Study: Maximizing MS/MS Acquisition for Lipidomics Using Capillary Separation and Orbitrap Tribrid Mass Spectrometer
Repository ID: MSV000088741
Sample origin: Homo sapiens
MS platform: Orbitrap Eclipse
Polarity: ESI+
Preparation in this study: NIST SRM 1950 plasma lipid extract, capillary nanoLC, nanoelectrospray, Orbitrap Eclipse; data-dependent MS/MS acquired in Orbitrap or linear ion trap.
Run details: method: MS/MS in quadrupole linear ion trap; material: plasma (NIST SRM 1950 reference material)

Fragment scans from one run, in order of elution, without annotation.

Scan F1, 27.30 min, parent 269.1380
  54.9440;477
  57.0800;731
  70.9600;271
  95.1120;144
  98.1011;159
  98.9990;999
  99.9790;577
  158.1181;372
  213.9911;137
  228.0680;173

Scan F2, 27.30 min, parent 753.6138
  86.1161;52
  87.0800;11
  125.0461;16
  146.9270;15
  184.0730;999
  185.0961;298
  186.0810;121
  570.6310;115
  572.6110;78
  696.6570;79

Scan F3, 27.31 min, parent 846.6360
  73.9631;179
  86.0610;72
  104.1111;11
  125.0350;35
  184.0531;999
  185.1320;120

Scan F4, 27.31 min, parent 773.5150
  118.8740;20
  184.9860;160
  185.9610;80
  187.1990;82
  189.0810;20
  203.9670;25
  245.1610;26
  314.0741;373
  314.8300;999
  316.2180;30

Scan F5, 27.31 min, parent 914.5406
  86.1060;420
  88.0461;189
  142.0771;749
  184.0211;999
  242.9860;226
  286.9831;308
  506.3760;519
  507.4300;190
  528.3701;866
  529.3580;215

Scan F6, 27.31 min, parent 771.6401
  125.0321;14
  147.0300;12
  184.0621;999
  185.0271;205
  186.1210;66
  314.3651;630
  649.5920;44

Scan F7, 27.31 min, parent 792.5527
  184.1221;53
  315.3170;999
  775.4030;326

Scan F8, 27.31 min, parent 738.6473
  86.1080;277
  146.8960;387
  184.0360;999
  185.0230;294
  186.0440;124
  279.3460;260
  535.5720;164
  557.5270;96
  599.5250;193
  681.5001;991

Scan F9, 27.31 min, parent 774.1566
  73.0751;22
  86.0830;20
  105.0590;45
  161.0460;20
  184.8130;35
  187.1440;20
  202.9860;29
  230.7920;20
  314.1851;628
  314.8940;999

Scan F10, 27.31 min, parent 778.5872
  102.1270;192
  146.9951;89
  184.0331;869
  185.0380;152
  186.0201;115
  315.3300;194
  316.2560;605
  317.3800;999
  318.3271;489
  654.6670;101

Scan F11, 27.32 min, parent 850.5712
  103.9630;63
  163.0880;122
  165.0140;96
  184.0540;999
  186.0740;109
  309.0460;84
  506.4181;72
  513.0081;67
  669.6920;174
  793.5760;452

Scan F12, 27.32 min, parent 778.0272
  184.0681;639
  316.3880;474
  317.3810;999
  318.3621;561
  386.8181;101
  428.8850;99
  512.9830;207
  516.7890;110
  544.9200;156
  761.3141;92

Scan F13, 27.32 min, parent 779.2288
  102.0770;293
  184.1140;999
  317.2850;501
  318.2290;443
  387.7631;366
  513.8651;408
  581.9680;422
  596.5080;967
  638.6401;414
  720.5930;418

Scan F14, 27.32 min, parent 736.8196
  86.1070;28
  184.0730;999
  185.0300;322
  186.0641;226
  187.0670;31
  264.2830;18
  495.3210;54
  551.3901;35
  607.4510;42
  663.3951;20

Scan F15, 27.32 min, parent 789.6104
  86.0981;58
  87.0991;16
  124.9910;23
  184.0500;999
  185.0580;384
  186.0470;253
  187.0721;35

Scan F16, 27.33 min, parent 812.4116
  86.9270;168
  98.0610;54
  106.8690;28
  127.9410;57
  182.8500;47
  183.7860;999
  506.4050;63
  524.4360;134
  528.3880;58
  629.6400;50

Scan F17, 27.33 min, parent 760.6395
  183.9300;999
  186.0000;35
  478.3740;11
  496.3380;27
  504.3961;14
  577.5831;12
  760.6350;229

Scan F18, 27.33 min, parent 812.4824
  86.9580;148
  125.9610;33
  182.9360;44
  183.7930;999
  185.9180;31
  507.3940;28
  524.4290;44
  525.4190;59
  529.4120;28
  630.6381;32

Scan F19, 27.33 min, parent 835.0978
  86.0640;244
  146.9731;436
  184.1420;481
  314.2820;125
  315.3230;284
  630.5870;335
  651.5270;299
  652.6511;999
  775.3590;73
  776.5640;364

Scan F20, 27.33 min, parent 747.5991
  86.0571;51
  95.1080;30
  183.9810;999
  185.0880;270
  186.0470;115
  287.2550;34
  604.5350;70
  605.4910;100
  606.6071;440
  623.5001;25

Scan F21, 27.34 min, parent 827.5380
  86.0901;150
  184.0760;999
  184.8290;44
  185.1380;89
  186.0531;58
  198.0170;411
  199.0380;38
  506.3760;53
  528.2860;103
  644.6141;74

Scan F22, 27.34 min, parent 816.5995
  86.1151;71
  87.0820;27
  125.0530;26
  184.0480;999
  185.0800;479
  186.0831;429
  187.0370;93
  188.0580;20
  633.5620;11
  757.5900;14

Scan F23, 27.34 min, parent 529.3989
  86.0910;181
  102.0860;94
  104.0871;747
  184.0090;999
  185.0570;243
  203.0891;267
  264.3050;61
  369.2600;226
  471.2850;80
  512.4400;215

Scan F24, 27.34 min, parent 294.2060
  56.9120;263
  101.0760;97
  123.0310;94
  157.0520;102
  161.0560;394
  165.0291;158
  171.0791;101
  175.2210;100
  203.1020;286
  221.0921;999

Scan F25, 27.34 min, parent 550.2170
  238.9800;67
  356.7720;71
  384.3810;282
  385.0350;121
  426.9601;57
  440.2770;179
  441.2430;344
  468.8630;90
  496.2860;206
  497.2581;999

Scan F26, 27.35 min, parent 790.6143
  86.0031;50
  87.0860;17
  125.0230;16
  146.8200;13
  183.9660;999
  185.0660;296
  186.0641;276
  187.0230;75
  314.2360;16
  731.5660;39

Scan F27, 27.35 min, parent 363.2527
  56.9691;488
  95.0310;87
  102.0690;45
  123.0930;105
  145.1161;31
  149.0040;999
  194.9490;55
  202.0121;47
  251.0300;423
  307.0270;175

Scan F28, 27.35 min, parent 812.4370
  87.1020;999
  87.8790;247
  94.1280;62
  95.8580;107
  99.8700;276
  182.9790;283
  506.4510;214
  524.4400;485
  528.4120;208
  629.6290;187

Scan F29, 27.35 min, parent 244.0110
  55.0201;773
  72.9741;187
  82.9950;999
  112.0091;34
  114.0000;61
  159.9140;149
  170.0750;29
  188.0760;62
  216.0860;91
  226.0941;77

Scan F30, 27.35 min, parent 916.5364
  86.0431;391
  142.0690;623
  142.9891;181
  184.0990;478
  243.9940;167
  287.9800;230
  506.3600;731
  528.4150;999
  529.3120;669
  870.4590;129

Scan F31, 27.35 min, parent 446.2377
  72.9861;169
  91.1190;224
  99.0621;999
  185.1230;127
  186.1600;119
  203.1340;320
  204.1500;468
  205.1230;224
  359.0050;194
  359.9120;617

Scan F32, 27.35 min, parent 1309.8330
  104.0000;160
  137.9910;162
  184.0700;222
  262.2570;999
  262.9800;150
  358.0330;141
  506.4800;178
  584.7260;318
  603.3890;152
  776.4960;165

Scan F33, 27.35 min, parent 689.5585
  86.1090;34
  109.0290;13
  184.0461;999
  465.1560;13
  520.9340;13
  521.3591;138
  521.9691;15
  548.6000;12
  577.5170;196
  633.5361;247

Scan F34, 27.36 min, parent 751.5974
  88.0240;332
  95.0270;68
  146.8801;61
  184.0620;999
  185.0670;143
  186.0690;114
  361.2830;144
  362.2400;180
  387.2471;70
  388.2670;73

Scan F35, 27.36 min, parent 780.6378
  70.9970;10
  86.1230;94
  125.0001;17
  146.9191;115
  184.0970;999
  465.2021;10
  575.6040;76
  597.5220;252
  721.5601;127

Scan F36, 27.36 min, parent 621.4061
  341.1870;11
  397.2090;86
  453.2390;424
  453.9030;13
  509.2870;999
  565.3530;417

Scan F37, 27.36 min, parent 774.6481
  86.9720;76
  185.1290;394
  188.8690;29
  202.8300;35
  216.8550;39
  230.8400;40
  244.9300;34
  258.8280;22
  314.1460;568
  314.7930;999

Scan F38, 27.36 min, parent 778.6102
  102.1321;32
  147.0120;35
  184.0580;999
  185.0370;218
  186.0680;154
  187.0610;32
  316.2900;91
  317.3510;172
  318.3701;80
  761.3800;41

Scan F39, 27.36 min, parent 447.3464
  84.9890;261
  99.0471;429
  149.0150;999
  149.9770;601
  199.1620;366
  343.0150;291
  344.0150;254
  359.9761;315
  361.0800;264
  362.0791;493

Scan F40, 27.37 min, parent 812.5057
  97.0460;18
  99.0400;62
  99.9570;57
  126.0831;80
  183.0520;75
  183.8410;999
  506.4060;54
  524.4530;129
  528.4480;56
  629.6220;48

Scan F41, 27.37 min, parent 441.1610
  56.9800;175
  99.0230;999
  158.9751;148
  181.1370;159
  328.1670;367
  329.0740;517
  352.0760;371
  381.1530;150
  384.2890;136
  385.2851;907

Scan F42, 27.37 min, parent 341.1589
  56.9700;119
  70.9710;107
  72.9871;683
  81.0390;82
  85.0840;55
  91.0000;585
  95.1100;73
  99.0331;999
  247.0300;47
  324.9641;246

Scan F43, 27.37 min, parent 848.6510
  86.1230;102
  124.9961;26
  162.9330;67
  184.0031;999
  185.0320;158
  186.0421;56
  629.5630;15
  667.5760;24
  791.5881;103

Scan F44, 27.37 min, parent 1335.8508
  137.9810;128
  184.0251;999
  204.1110;178
  264.2381;809
  264.9850;175
  464.1260;176
  531.5361;179
  610.6420;201
  628.7320;472
  677.0251;143

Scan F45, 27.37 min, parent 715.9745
  384.7581;817
  426.7540;999
  441.7310;280
  468.6770;492
  469.0410;302
  483.7880;358
  511.0620;759
  543.0280;315
  578.9050;482
  605.9890;412

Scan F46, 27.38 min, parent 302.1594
  54.9860;68
  71.0181;21
  99.0331;999
  102.0800;66
  112.9911;24
  121.0640;21
  123.0651;46
  141.0350;112
  202.0380;23
  213.0701;146

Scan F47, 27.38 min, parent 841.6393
  86.0640;119
  184.0910;999
  185.0401;310
  186.1090;270
  212.1110;44
  305.8300;45
  313.2380;31
  506.3150;106
  658.5210;29
  684.4370;31

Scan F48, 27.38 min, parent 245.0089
  54.9710;913
  83.0280;639
  83.8971;259
  99.0670;927
  145.0140;528
  160.9720;999
  162.9951;861
  216.8390;321
  218.9760;241
  227.1810;404

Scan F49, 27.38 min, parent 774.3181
  125.0311;18
  147.0791;16
  184.1290;999
  185.1070;273
  186.0760;106
  315.3360;877
  316.2820;921
  385.3600;70
  392.3460;24
  652.5570;15

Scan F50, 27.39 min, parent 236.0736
  56.0670;184
  57.0540;388
  58.0470;116
  95.1100;386
  104.1190;232
  133.1430;88
  141.0251;563
  179.1610;151
  180.2030;248
  219.0740;999

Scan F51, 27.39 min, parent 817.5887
  86.0600;178
  146.9500;286
  184.0961;436
  185.0370;166
  186.0611;204
  187.0790;58
  603.5811;147
  634.5440;482
  757.4901;82
  758.5170;999

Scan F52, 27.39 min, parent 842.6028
  86.1000;354
  95.0551;65
  134.9730;54
  146.9850;505
  184.1080;606
  333.3150;45
  603.6780;118
  637.5460;75
  659.5441;661
  783.6310;999

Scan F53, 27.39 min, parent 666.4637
  441.2410;232
  442.2780;107
  496.3590;342
  497.3470;967
  498.2570;965
  552.3790;103
  553.3020;640
  554.3911;999
  609.6201;111
  610.4581;766

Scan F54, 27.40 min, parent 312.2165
  56.9501;944
  91.0571;205
  221.1550;461
  222.1620;762
  225.1010;228
  226.0380;500
  239.1410;514
  240.0330;999
  249.1830;586
  267.1470;413

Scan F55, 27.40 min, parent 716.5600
  85.0900;59
  86.0610;51
  146.8601;147
  184.0390;999
  469.9270;53
  512.1310;68
  557.6210;55
  570.6340;54
  575.5491;839
  592.6130;327

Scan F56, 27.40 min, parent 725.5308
  86.0290;176
  121.0571;85
  146.8551;248
  184.0081;98
  361.2240;226
  362.2560;236
  364.2060;100
  542.5190;999
  543.0690;130
  666.5610;863

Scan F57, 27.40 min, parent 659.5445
  70.9561;157
  109.0380;131
  313.3281;999
  314.1560;592
  338.2230;166
  385.1480;122
  386.2641;160
  451.6951;125
  624.5441;290
  641.5290;130

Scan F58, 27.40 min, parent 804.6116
  86.1050;102
  146.9100;96
  184.0930;999
  185.0741;147
  495.2640;189
  551.3400;205
  607.4691;156
  621.5510;425
  663.5320;71
  745.5281;132

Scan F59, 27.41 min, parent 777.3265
  184.1320;999
  185.0470;305
  186.0441;204
  315.3550;104
  316.3090;220
  317.3541;155
  385.3370;186
  386.3480;253
  392.3160;77
  393.3391;60

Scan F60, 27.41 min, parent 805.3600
  147.0520;162
  184.0630;930
  185.0290;170
  495.2910;209
  496.4011;293
  552.3860;382
  608.5190;348
  622.5720;999
  664.4750;165
  746.4850;446

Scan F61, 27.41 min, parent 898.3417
  78.9681;121
  83.0820;124
  86.1141;252
  104.0680;162
  125.0731;765
  183.9970;999
  286.8100;116
  319.1111;131
  526.5030;119
  715.5500;165

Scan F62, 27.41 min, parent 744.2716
  183.9970;739
  263.3250;72
  319.3571;17
  337.4190;41
  445.3850;14
  480.5060;43
  504.5590;73
  603.4450;793
  603.8940;999

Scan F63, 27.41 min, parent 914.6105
  81.0300;402
  95.0310;564
  97.0451;527
  122.0390;418
  184.0850;952
  188.0840;485
  307.2810;999
  361.2920;452
  562.2841;782
  611.5620;979

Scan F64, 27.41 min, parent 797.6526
  125.0520;20
  146.9921;42
  184.1270;999
  185.0640;235
  186.0510;115
  187.0800;17
  592.6240;25
  614.5760;68
  738.5660;37

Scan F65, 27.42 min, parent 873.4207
  104.1291;98
  184.1320;999
  185.0470;131
  267.9830;118
  284.0161;105
  424.0481;35
  464.3151;100
  576.2190;45
  591.6140;95
  691.5370;162

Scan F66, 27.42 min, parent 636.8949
  80.9980;707
  95.0980;738
  307.3130;753
  308.2910;732
  400.6850;767
  428.7530;999
  470.8120;558
  512.9030;595
  581.2441;600
  601.5410;578

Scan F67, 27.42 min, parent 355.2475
  57.0031;242
  72.9790;763
  91.0390;637
  95.1011;67
  249.0720;162
  267.0720;92
  268.9800;166
  277.0941;72
  284.9890;999
  337.2720;68

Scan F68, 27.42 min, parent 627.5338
  71.0480;178
  81.0330;214
  85.0461;139
  91.0081;162
  95.0611;273
  109.0831;140
  119.0950;169
  203.1680;140
  341.3730;999
  627.5320;924

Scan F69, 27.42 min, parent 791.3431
  86.0871;13
  147.0410;10
  184.0921;195
  315.3500;999
  316.1560;10
  651.5510;18
  733.5681;19
  775.3980;322

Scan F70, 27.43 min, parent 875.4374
  85.0440;97
  85.9820;106
  102.0421;999
  184.0620;763
  185.0211;79
  268.2000;66
  283.9541;144
  306.1671;91
  465.2680;46
  692.5170;159

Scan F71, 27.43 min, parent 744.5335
  81.9190;80
  87.9031;81
  95.9330;102
  97.0340;36
  97.9860;43
  183.9940;881
  480.5200;89
  504.4990;152
  603.4370;970
  603.8760;999

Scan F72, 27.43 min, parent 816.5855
  86.1230;114
  146.9280;143
  184.0721;999
  308.3841;27
  604.6550;26
  613.5051;46
  634.5540;32
  635.5760;252
  758.5800;67
  759.6500;472

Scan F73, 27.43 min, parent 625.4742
  221.0851;79
  222.1260;43
  224.9830;85
  239.0361;96
  240.0930;59
  295.0691;44
  296.1050;48
  457.3600;81
  513.3931;999
  569.4440;692

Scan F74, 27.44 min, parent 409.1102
  56.9110;326
  69.0180;149
  71.0140;185
  83.0251;203
  85.1180;138
  137.0691;169
  229.0090;999
  270.9401;595
  325.1221;132
  373.3381;190

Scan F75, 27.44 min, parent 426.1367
  71.0661;195
  85.0860;116
  101.0660;269
  111.0370;115
  229.0860;389
  271.0381;132
  331.8711;142
  355.6550;999
  356.1450;231
  383.9000;112

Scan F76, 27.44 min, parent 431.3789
  70.9581;171
  163.1371;163
  164.0830;252
  165.0531;999
  166.0910;926
  167.0770;984
  193.0731;154
  207.0680;244
  221.0860;165
  361.1730;175

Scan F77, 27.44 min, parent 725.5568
  86.0521;75
  146.9711;159
  184.0641;148
  203.2241;41
  361.2271;145
  362.2530;176
  364.2390;113
  365.1960;46
  542.5520;999
  666.4650;783

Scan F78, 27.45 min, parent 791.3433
  86.0840;81
  184.0681;999
  185.1470;105
  314.3200;232
  315.3700;855
  316.2920;811
  610.5580;64
  652.5010;76
  734.5950;106
  776.3500;353

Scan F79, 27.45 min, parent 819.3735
  86.0151;92
  146.9900;70
  184.0591;999
  185.0741;154
  605.2850;17
  635.5390;19
  636.6531;330
  759.6830;51
  760.5660;321
  761.3651;18

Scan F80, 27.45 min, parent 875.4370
  86.0060;101
  101.9960;256
  103.0720;66
  184.0121;999
  241.8170;64
  314.2950;82
  492.3831;64
  566.3120;98
  625.5601;128
  693.3521;97

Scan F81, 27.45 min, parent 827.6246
  86.0630;57
  125.0451;26
  183.7790;33
  184.1301;999
  185.0331;280
  186.1090;207
  187.0100;22
  198.0350;19
  686.2960;16
  827.6331;38

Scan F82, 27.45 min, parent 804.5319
  86.0701;154
  146.9250;155
  184.0291;782
  495.3011;178
  496.3680;381
  551.4240;182
  552.3160;381
  608.4670;319
  622.5131;999
  746.5140;365

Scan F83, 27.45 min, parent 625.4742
  221.1440;99
  224.9730;122
  239.0550;188
  240.1260;77
  241.0810;88
  295.0570;80
  296.9870;110
  513.4940;203
  514.4171;999
  570.4741;693

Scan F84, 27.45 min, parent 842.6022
  97.0541;76
  147.0350;376
  184.0780;677
  264.2860;234
  639.3710;77
  639.7490;172
  661.5400;547
  661.9471;53
  785.2161;95
  785.6120;999

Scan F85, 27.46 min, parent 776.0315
  184.0220;999
  185.0461;260
  186.0800;107
  315.2860;147
  316.3030;368
  317.3240;211
  385.3090;477
  386.2090;368
  392.3091;155
  393.3070;131

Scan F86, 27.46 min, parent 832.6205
  71.0840;24
  86.1080;196
  146.9211;200
  184.0930;863
  341.3351;47
  489.2670;36
  627.5941;94
  649.6120;999
  773.6071;389
  832.6201;237

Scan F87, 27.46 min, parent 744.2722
  184.1610;999
  184.9870;223
  504.4290;10
  505.4270;19
  603.5891;17
  604.5910;245

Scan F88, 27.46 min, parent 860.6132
  86.0650;175
  87.0870;64
  146.8960;310
  184.0350;583
  267.7900;61
  283.9340;70
  655.6950;210
  677.5900;999
  678.0811;60
  801.5120;320

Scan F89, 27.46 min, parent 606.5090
  67.0550;65
  71.0330;62
  81.0810;97
  95.0480;107
  96.1310;45
  109.0561;76
  123.0970;49
  135.0690;46
  161.0610;61
  369.3760;999

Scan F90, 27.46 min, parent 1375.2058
  384.8511;252
  412.6581;477
  454.7161;467
  496.7981;819
  511.8980;635
  538.6950;281
  539.0510;999
  619.9210;239
  620.9310;749
  675.9640;264

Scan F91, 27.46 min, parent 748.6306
  86.0520;35
  125.0230;17
  184.1171;999
  185.0540;228
  186.0211;131
  187.0730;19
  385.2780;13
  607.6700;21

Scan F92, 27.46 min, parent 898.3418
  104.0580;65
  124.9870;110
  126.0500;30
  184.1160;999
  185.0661;117
  185.9370;39
  308.0741;49
  325.2650;44
  329.0870;32
  599.5870;29

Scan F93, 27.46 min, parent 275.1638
  56.8970;154
  95.0650;189
  105.0490;999
  109.1070;204
  123.1060;243
  135.0780;161
  149.0240;164
  165.1301;158
  196.9750;492
  257.0410;173

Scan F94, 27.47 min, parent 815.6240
  86.0530;52
  87.0991;14
  125.0000;21
  184.0730;999
  184.9780;364
  186.0300;237
  187.0531;34

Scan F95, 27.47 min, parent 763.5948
  86.0881;56
  87.1170;15
  100.1241;11
  125.0760;18
  184.1010;999
  185.0910;357
  186.0871;252
  187.0621;35
  286.2041;16
  763.6050;73

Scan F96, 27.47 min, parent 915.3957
  142.0170;999
  143.1660;677
  146.9780;462
  184.0160;838
  288.0091;441
  290.0490;284
  305.8660;841
  507.4250;301
  528.3571;596
  613.9120;316

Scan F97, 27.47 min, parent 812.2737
  183.9391;999
  185.9740;19
  506.4001;19
  524.4420;39
  528.3790;17
  629.5460;11

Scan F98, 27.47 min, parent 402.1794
  98.9550;999
  99.9621;260
  171.1451;267
  222.1940;214
  225.0570;451
  226.0271;449
  239.0250;310
  240.0310;208
  296.1920;354
  300.0511;214

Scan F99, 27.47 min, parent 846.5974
  74.0040;115
  86.1160;90
  125.0681;31
  146.9740;56
  184.1261;999
  185.0571;129
  642.7350;19
  663.6090;43
  664.5400;301
  788.5751;69

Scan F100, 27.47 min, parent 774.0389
  184.2200;121
  313.8370;24
  314.1780;999
